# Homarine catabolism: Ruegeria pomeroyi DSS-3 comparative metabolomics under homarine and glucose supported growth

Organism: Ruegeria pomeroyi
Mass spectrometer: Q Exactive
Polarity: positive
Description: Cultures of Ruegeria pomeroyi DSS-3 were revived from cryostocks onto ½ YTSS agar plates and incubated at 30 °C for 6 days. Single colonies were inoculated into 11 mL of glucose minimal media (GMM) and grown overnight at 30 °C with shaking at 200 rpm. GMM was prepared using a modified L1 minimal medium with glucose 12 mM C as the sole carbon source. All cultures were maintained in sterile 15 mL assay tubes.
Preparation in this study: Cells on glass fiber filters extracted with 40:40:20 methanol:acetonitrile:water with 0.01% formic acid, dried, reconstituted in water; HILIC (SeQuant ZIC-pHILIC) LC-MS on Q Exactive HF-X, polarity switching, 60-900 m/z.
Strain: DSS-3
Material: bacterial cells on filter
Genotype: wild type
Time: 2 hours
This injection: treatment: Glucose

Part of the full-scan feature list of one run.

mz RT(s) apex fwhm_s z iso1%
176.092 518 2.8e4 44 - -
97.065 518 2.3e4 58 - -
128.082 518 2.2e4 41 - -
174.113 518 2.0e4 29 - -
268.104 518 1.7e4 20 - -
128.143 519 4.5e4 8 - -
112.062 519 4.4e4 12 - -
235.080 519 3.7e4 32 - -
245.096 519 2.5e4 17 - -
148.112 519 2.5e4 126 - -
140.038 519 1.9e4 20 - -
156.138 519 1.7e4 23 - -
218.936 519 1.7e4 9 - -
168.033 520 3.1e4 51 - -
107.071 520 2.6e4 43 - -
126.103 520 2.4e4 22 - -
474.893 520 2.3e4 23 - -
445.165 520 2.2e4 25 - -
165.147 520 1.8e4 48 - -
98.097 520 1.6e4 27 - -
123.041 521 1.3e5 98 1 14
136.971 521 7.9e4 48 - -
138.969 521 7.0e4 48 - -
106.053 521 3.3e4 8 - -
87.064 521 2.2e4 25 - -
278.903 521 2.2e4 9 - -
105.068 521 2.1e4 25 - -
164.067 522 1.8e5 87 - -
139.018 522 1.5e5 86 - -
139.123 522 5.8e4 321 - -
178.033 522 3.6e4 12 - -
119.084 522 3.6e4 36 - -
165.139 522 2.2e4 14 - -
286.249 522 1.9e4 58 - -
216.096 522 1.8e4 10 - -
167.107 522 1.7e4 49 - -
95.025 523 1.4e5 64 - -
157.058 523 6.2e4 11 - -
79.125 523 5.1e4 22 - -
180.044 523 5.1e4 45 - -
60.067 523 3.1e4 11 - -
106.075 523 2.4e4 36 - -
371.327 523 2.4e4 13 - -
127.062 523 2.3e4 46 - -
153.054 523 2.0e4 11 - -
101.108 523 1.9e4 70 - -
150.103 523 1.6e4 34 - -
139.050 524 1.7e5 26 - -
174.039 524 1.2e5 15 - -
213.107 524 8.1e4 15 - -
388.124 524 3.5e4 15 - -
228.143 524 2.4e4 12 - -
198.128 524 2.4e4 24 - -
151.087 524 2.2e4 19 - -
72.045 524 2.0e4 24 - -
423.183 524 1.9e4 22 - -
99.092 524 1.8e4 55 - -
138.091 525 8.0e4 86 - -
176.039 525 7.5e4 16 - -
272.133 525 2.8e4 15 - -
144.138 525 2.1e4 58 - -
131.118 525 2.1e4 11 - -
140.959 525 1.8e4 13 - -
478.865 525 1.7e4 14 - -
216.067 525 1.7e4 16 - -
62.099 525 1.6e4 9 - -
156.038 526 8.7e4 16 - -
199.018 526 8.6e4 13 - -
196.081 526 5.2e4 13 - -
82.945 526 5.0e4 6 - -
128.143 526 4.8e4 8 - -
400.887 526 4.4e4 25 - -
176.033 526 4.0e4 14 - -
159.113 526 3.0e4 19 - -
280.183 526 2.9e4 14 - -
639.176 526 2.9e4 6 - -
104.037 526 2.9e4 90 - -
190.013 526 2.7e4 14 - -
133.064 526 2.5e4 18 - -
173.129 526 2.1e4 15 - -
141.051 526 2.0e4 17 - -
188.128 526 1.8e4 59 - -
415.191 526 1.7e4 7 - -
100.076 527 1.5e5 230 - -
125.130 527 1.3e5 24 - -
113.033 527 8.3e4 14 - -
216.107 527 5.7e4 17 - -
347.057 527 4.6e4 7 - -
328.085 527 4.3e4 10 - -
96.922 527 4.3e4 23 - -
259.121 527 3.1e4 18 - -
138.907 527 2.2e4 15 - -
215.088 527 2.0e4 13 - -
680.480 527 1.7e4 31 - -
259.147 527 1.7e4 38 - -
80.949 528 1.6e5 27 - -
200.112 528 1.3e5 14 - -
292.036 528 7.6e4 16 - -
122.547 528 2.9e4 6 - -
244.191 528 2.6e4 49 - -
154.123 528 1.9e4 60 - -
210.058 528 1.9e4 33 - -
114.055 528 1.8e4 31 - -
89.060 528 1.7e4 20 - -
138.028 529 1.8e5 16 - -
852.178 529 3.2e4 22 - -
148.034 529 1.9e4 15 - -
494.214 529 1.9e4 16 - -
65.027 529 1.8e4 21 - -
159.076 529 1.6e4 30 - -
123.100 530 1.8e5 186 - -
195.008 530 6.2e4 13 - -
198.185 530 3.2e4 26 - -
116.107 530 3.0e4 32 - -
199.181 530 1.9e4 50 - -
155.557 530 1.7e4 4 - -
82.946 530 5.8e4 15 - -
167.163 530 2.4e4 22 - -
156.138 530 1.8e4 27 - -
142.086 530 1.7e4 28 - -
351.991 531 2.7e4 10 - -
352.259 531 2.1e4 17 - -
155.118 531 2.0e4 29 - -
330.264 531 1.8e4 19 - -
152.107 531 1.7e4 9 - -
722.978 531 1.7e4 6 - -
250.051 532 8.0e4 39 - -
153.090 532 7.2e4 20 - -
250.988 532 5.8e4 28 - -
128.071 532 4.0e4 34 - -
170.100 532 3.1e4 17 - -
294.032 532 3.0e4 14 - -
120.081 532 2.6e4 27 - -
321.082 532 1.9e4 11 - -
284.295 532 1.9e4 28 - -
199.127 532 1.9e4 10 - -
257.151 532 1.7e4 17 - -
117.114 533 7.7e4 19 - -
229.199 533 4.4e4 45 - -
442.180 533 3.9e4 9 - -
129.102 533 3.9e4 15 - -
126.053 533 2.2e4 15 - -
137.107 533 1.9e4 38 - -
400.244 533 1.7e4 45 - -
317.111 534 2.3e4 13 - -
339.122 534 2.2e4 23 - -
327.090 535 4.6e4 17 - -
349.994 535 3.3e4 17 - -
142.080 535 3.1e4 29 - -
305.108 536 8.1e4 18 1 17
203.103 536 7.1e4 23 - -
148.039 536 1.7e4 21 - -
296.132 537 7.1e4 17 - -
256.263 537 4.1e4 21 - -
154.123 537 2.0e4 36 - -
355.368 537 1.8e4 43 - -
167.107 537 1.7e4 17 - -
89.035 538 3.4e4 29 - -
360.180 538 1.8e4 36 - -
173.129 538 1.8e4 34 - -
305.134 538 1.8e4 16 - -
130.050 539 2.7e4 32 - -
315.158 539 2.1e4 13 - -
183.102 539 1.9e4 30 - -
115.095 539 1.8e4 38 - -
226.107 540 3.8e4 30 - -
215.082 540 3.6e4 14 - -
166.072 540 2.3e4 19 - -
109.102 540 2.2e4 75 - -
142.080 541 3.2e4 9 - -
228.232 541 2.2e4 37 - -
130.086 542 1.1e5 14 - -
140.011 542 1.6e4 34 - -
198.113 543 3.6e4 25 - -
175.071 543 2.8e4 11 - -
127.050 543 2.2e4 39 - -
876.071 543 2.2e4 6 - -
754.287 543 1.9e4 12 - -
206.102 543 1.9e4 27 - -
244.118 544 8.7e4 23 1 17
333.169 544 2.0e4 10 - -
160.097 544 1.7e4 28 - -
150.027 545 3.9e4 113 - -
391.961 545 2.8e4 29 - -
84.081 545 2.4e4 17 - -
188.092 545 1.7e4 17 - -
197.154 545 1.6e4 13 - -
148.097 546 5.8e4 35 - -
60.067 546 2.5e4 23 - -
214.180 546 1.8e4 12 - -
213.094 547 3.1e4 79 - -
140.107 547 1.7e4 24 - -
106.053 547 3.3e4 25 - -
142.080 548 4.1e4 6 - -
180.102 548 1.9e4 41 - -
144.102 548 1.6e4 26 - -
493.327 549 1.7e4 13 - -
88.113 551 1.8e5 28 - -
168.069 551 1.8e4 22 - -
171.138 552 2.1e4 87 - -
158.981 552 1.8e4 28 - -
101.035 552 1.8e4 38 - -
77.110 553 7.7e4 5 - -
152.107 553 1.7e4 19 - -
167.107 553 1.7e4 8 - -
60.067 554 3.0e4 14 - -
224.128 554 2.1e4 12 - -
192.175 554 1.7e4 27 - -
110.060 555 2.0e4 32 - -
150.091 555 1.9e4 33 - -
186.185 555 1.6e4 20 - -
217.107 556 2.0e4 60 - -
121.076 556 1.7e4 16 - -
142.080 557 2.1e4 7 - -
152.038 558 3.3e4 19 - -
88.051 558 1.9e4 9 - -
60.058 559 1.6e5 52 1 8
313.983 559 5.0e4 24 - -
184.030 559 1.8e4 20 - -
169.093 560 2.3e4 20 - -
343.154 560 1.8e4 18 - -
551.561 561 3.0e4 6 - -
819.072 561 1.8e4 7 - -
218.102 562 7.9e4 15 - -
157.097 562 4.7e4 16 - -
150.103 562 1.7e4 19 - -
196.080 562 1.6e4 9 - -
76.103 563 7.7e4 12 - -
95.050 563 2.6e4 32 - -
75.097 563 2.6e4 13 - -
120.096 564 2.8e4 15 - -
60.067 564 2.6e4 6 - -
277.139 564 2.1e4 9 - -
284.099 565 6.8e4 16 - -
194.048 565 2.9e4 10 - -
124.112 565 2.6e4 16 - -
581.558 565 1.6e4 6 - -
106.053 565 3.7e4 5 - -
201.092 565 2.4e4 16 - -
211.984 565 2.1e4 21 - -
60.058 566 1.5e5 5 - -
133.061 566 6.7e4 21 - -
211.169 566 1.7e4 7 - -
149.060 566 1.6e4 5 - -
72.045 566 1.6e4 12 - -
786.164 567 7.1e4 15 - -
136.076 567 6.9e4 26 - -
345.003 567 2.5e4 17 - -
457.112 568 3.2e4 19 - -
173.056 568 2.7e4 7 - -
87.056 570 1.8e5 4 - -
125.082 570 1.7e5 4 - -
198.011 570 1.7e5 56 - -
114.066 570 1.7e5 5 - -
69.045 570 1.6e5 5 - -
261.144 570 1.5e5 4 - -
111.056 570 1.4e5 4 - -
138.055 570 1.4e5 5 - -
127.087 570 1.4e5 4 - -
84.056 570 1.3e5 4 - -
151.097 570 1.3e5 5 - -
125.071 570 1.2e5 5 - -
138.066 570 1.1e5 4 - -
109.076 570 9.8e4 7 - -
156.984 570 9.1e4 55 - -
100.087 570 8.7e4 6 - -
129.066 570 7.9e4 4 - -
270.148 570 7.6e4 46 - -
96.056 570 7.5e4 7 - -
195.088 570 7.3e4 6 - -
200.008 570 7.0e4 4 - -
115.051 570 6.8e4 12 - -
113.046 570 6.6e4 4 - -
89.035 570 6.4e4 5 - -
152.057 570 6.1e4 16 - -
91.051 570 5.8e4 5 - -
195.123 570 5.7e4 5 - -
111.067 570 5.6e4 6 - -
107.061 570 4.4e4 7 - -
222.113 570 3.9e4 122 - -
88.051 570 3.4e4 6 - -
216.096 570 3.3e4 12 - -
120.056 570 3.2e4 7 - -
114.055 570 2.9e4 10 - -
121.076 570 2.8e4 10 - -
122.547 570 2.2e4 34 - -
93.022 571 1.1e5 29 - -
123.044 571 3.2e4 12 - -
787.167 571 2.7e4 16 - -
311.548 572 8.2e4 28 - -
165.055 572 3.7e4 19 - -
157.170 572 3.7e4 52 - -
731.999 572 2.4e4 40 - -
291.118 573 1.2e5 10 - -
397.045 573 5.3e4 30 - -
447.052 574 1.3e5 24 - -
473.554 574 7.5e4 24 - -
666.055 574 3.6e4 37 - -
106.053 574 3.5e4 8 - -
232.044 574 3.3e4 34 - -
390.054 574 2.8e4 8 - -
343.042 574 2.6e4 5 - -
419.552 575 1.6e5 24 - -
710.571 575 2.9e4 21 - -
104.037 575 2.6e4 43 - -
208.170 575 2.5e4 10 - -
164.136 575 2.5e4 28 - -
581.557 575 2.3e4 20 - -
133.076 575 2.3e4 8 - -
874.074 576 1.6e5 25 - -
337.051 576 8.4e4 29 - -
870.078 576 4.9e4 26 - -
819.072 576 4.4e4 26 - -
188.092 576 2.4e4 15 - -
554.536 576 2.4e4 19 - -
395.047 577 1.4e5 36 - -
723.052 577 1.2e5 27 - -
310.550 577 5.9e4 23 - -
579.560 577 4.7e4 30 - -
449.049 577 4.5e4 28 - -
821.069 577 4.4e4 19 - -
84.045 577 3.7e4 19 - -
470.558 577 3.7e4 22 - -
550.562 577 3.4e4 28 - -
474.553 577 3.4e4 26 - -
183.035 577 3.2e4 23 - -
725.050 577 3.0e4 27 - -
659.064 577 2.6e4 10 - -
557.533 577 2.3e4 9 - -
504.012 577 2.1e4 17 - -
73.035 577 2.0e4 17 - -
495.063 578 1.8e5 34 - -
603.066 578 1.3e5 25 - -
718.022 578 1.1e5 52 - -
716.025 578 1.1e5 47 - -
366.549 578 8.6e4 22 - -
364.552 578 8.6e4 18 - -
714.565 578 7.4e4 6 1 59
341.045 578 7.0e4 28 - -
610.056 578 5.1e4 26 - -
879.065 578 3.3e4 20 - -
548.066 578 3.1e4 21 - -
422.547 578 3.0e4 16 - -
65.027 578 2.1e4 7 - -
215.088 578 2.0e4 19 - -
873.075 578 1.4e5 31 - -
141.001 578 8.8e4 210 - -
505.048 578 7.5e4 32 - -
739.568 578 5.5e4 11 - -
130.050 578 4.5e4 12 - -
741.565 578 3.0e4 25 - -
722.051 578 2.9e4 37 - -
153.074 578 1.8e4 5 - -
737.571 578 1.8e4 11 - -
420.550 579 1.1e5 25 - -
611.054 579 6.0e4 33 - -
452.045 579 4.4e4 33 - -
367.547 579 3.9e4 27 - -
601.069 579 3.5e4 27 - -
873.573 579 3.0e4 36 - -
556.534 579 2.5e4 12 - -
166.053 579 2.2e4 8 - -
445.055 580 1.6e5 28 - -
417.555 580 1.2e5 24 - -
664.057 580 9.5e4 33 - -
712.568 580 6.7e4 21 - -
525.558 580 3.9e4 28 - -
724.013 580 3.0e4 44 - -
171.138 580 1.9e4 6 - -
140.107 580 1.7e4 7 - -
283.050 581 1.7e5 34 - -
876.071 581 1.3e5 24 1 52
365.550 581 1.1e5 28 - -
169.072 581 1.0e5 15 - -
392.051 581 6.3e4 29 - -
500.054 581 5.3e4 24 - -
577.562 581 4.9e4 11 - -
309.551 581 3.6e4 12 - -
84.058 581 2.9e4 28 - -
199.181 581 2.2e4 24 - -
281.097 581 2.1e4 7 - -
142.123 581 1.7e4 14 - -
181.038 582 1.8e5 39 - -
720.056 582 9.6e4 34 - -
93.022 582 9.3e4 7 - -
344.041 582 7.7e4 39 - -
558.051 582 6.6e4 14 - -
722.016 582 6.2e4 51 - -
714.029 582 5.7e4 43 - -
88.064 582 3.5e4 34 - -
343.006 582 3.5e4 48 - -
869.080 582 3.4e4 22 - -
61.062 582 1.6e4 7 - -
339.048 583 1.4e5 34 - -
389.056 583 1.2e5 34 - -
604.065 583 1.1e5 22 - -
720.019 583 1.1e5 49 - -
553.558 583 7.0e4 28 - -
416.556 583 6.4e4 21 - -
71.038 583 6.3e4 28 - -
